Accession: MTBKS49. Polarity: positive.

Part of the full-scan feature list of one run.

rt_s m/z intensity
1017 769.480 4.8e2
1017 785.455 3.4e2
1017 541.382 1.5e2
1017 501.352 1.4e2
1018 853.397 3.8e2
1018 461.321 1.3e2
1018 831.561 1.1e2
1018 585.440 4.8e3
1018 792.553 4.0e2
1018 790.542 3.5e2
1018 729.489 1.1e2
1019 307.222 4.8e2
1019 567.434 4.8e2
1019 335.252 4.7e2
1019 855.397 3.9e2
1021 338.326 2.5e3
1021 339.337 9.9e2
1021 340.346 1.9e2
1021 738.471 2.8e2
1021 658.409 1.4e2
1022 698.442 1.7e2
1022 952.589 1.2e2
1022 720.408 1.2e2
1027 517.291 1.6e2
1027 519.292 1.7e2
1028 614.480 3.2e2
1028 928.559 1.3e2
1029 959.565 1.6e2
1030 613.477 6.5e2
1030 954.607 6.1e2
1030 975.540 1.3e2
1035 147.929 3.6e2
1035 149.929 3.5e2
1041 106.906 1.1e2
1046 787.469 1.5e2
1046 766.539 8.9e2
1046 587.460 8.0e2
1046 309.234 1.2e2
1049 881.429 2.3e2
1049 813.485 2.2e2
1049 595.466 1.9e2
1049 818.569 1.1e2
1050 613.474 2.5e3
1050 335.253 4.1e2
1050 797.512 3.3e2
1050 569.415 1.8e2
1050 820.586 1.7e2
1050 489.350 1.2e2
1050 792.555 1.6e3
1051 766.507 2.5e2
1051 726.475 1.5e2
1051 529.385 1.2e2
1051 686.447 1.2e2
1055 954.605 1.1e2
1055 102.125 4.4e2
1055 144.981 1.4e2
1056 103.956 1.1e2
1063 429.366 5.4e2
1068 959.556 5.7e3
1068 754.533 2.5e3
1068 770.512 9.1e2
1068 570.501 5.0e2
1068 867.431 3.0e2
1069 143.952 1.3e3
1069 732.554 9.3e2
1069 780.546 6.5e2
1069 1039.499 3.7e2
1069 394.731 3.5e2
1069 758.560 3.0e2
1069 613.474 2.7e2
1069 954.585 2.0e2
1069 395.730 2.0e2
1069 898.428 1.2e2
1069 184.979 1.1e3
1069 291.884 8.4e2
1069 250.857 7.7e2
1069 497.241 7.2e2
1069 293.880 6.8e2
1069 252.854 6.6e2
1069 101.965 5.9e2
1069 498.242 5.0e2
1069 117.960 4.9e2
1069 659.355 3.3e2
1069 101.507 2.9e2
1069 895.419 2.9e2
1069 254.853 2.4e2
1069 100.961 2.1e2
1069 274.896 2.0e2
1069 273.890 1.6e2
1070 100.505 1.2e3
1070 115.960 7.8e2
1070 139.986 6.3e2
1070 101.010 2.4e2
1070 133.976 2.0e2
1070 116.959 1.9e2
1070 103.960 1.9e2
1070 267.893 1.5e2
1070 289.882 1.2e2
1070 182.960 5.0e2
1070 137.964 2.5e2
1070 100.012 2.3e2
1070 248.860 1.2e2
1071 178.989 1.8e2
1071 223.985 1.6e2
1071 146.979 1.1e2
1071 154.965 4.2e2
1071 125.964 2.4e2
1072 140.951 4.5e2
1072 108.962 1.8e2
1072 126.969 1.1e2
1072 124.960 1.1e2
1072 176.953 1.2e2
1073 131.929 4.5e2
1073 174.954 3.0e2
1073 172.956 2.7e2
1073 135.927 2.1e2
1073 149.989 1.2e2
1075 115.963 4.4e2
1075 259.862 1.2e2
1077 112.958 1.5e2
1078 182.972 3.7e2
1078 186.963 2.4e2
1078 142.961 1.9e2
1078 113.957 9.2e2
1078 111.968 1.6e2
1080 246.857 5.0e2
1080 258.875 2.4e2
1081 287.883 3.8e2
1081 182.978 2.6e2
1082 158.959 4.7e2
1083 258.871 2.4e2
1083 259.851 2.0e2
1083 130.966 1.7e2
1083 300.870 1.2e2
1084 256.854 1.3e2
1086 257.849 1.3e2
1087 159.966 1.2e2
1093 382.834 1.3e2
1094 182.975 2.1e2
1099 186.958 2.6e2
1099 383.835 1.3e2
1100 259.852 1.2e2
1102 384.833 1.2e2
1103 258.873 1.1e2
1104 380.835 1.3e2
1104 186.954 1.8e2
1106 182.972 2.1e2
1112 383.834 1.1e2
1116 182.970 1.8e2
1124 186.966 2.5e2
1124 182.967 1.6e2
1134 182.962 1.2e2
1139 186.965 2.4e2
1143 186.955 1.4e2
1149 182.964 1.4e2
1155 186.966 2.2e2
1161 186.967 2.4e2
1167 182.960 1.2e2
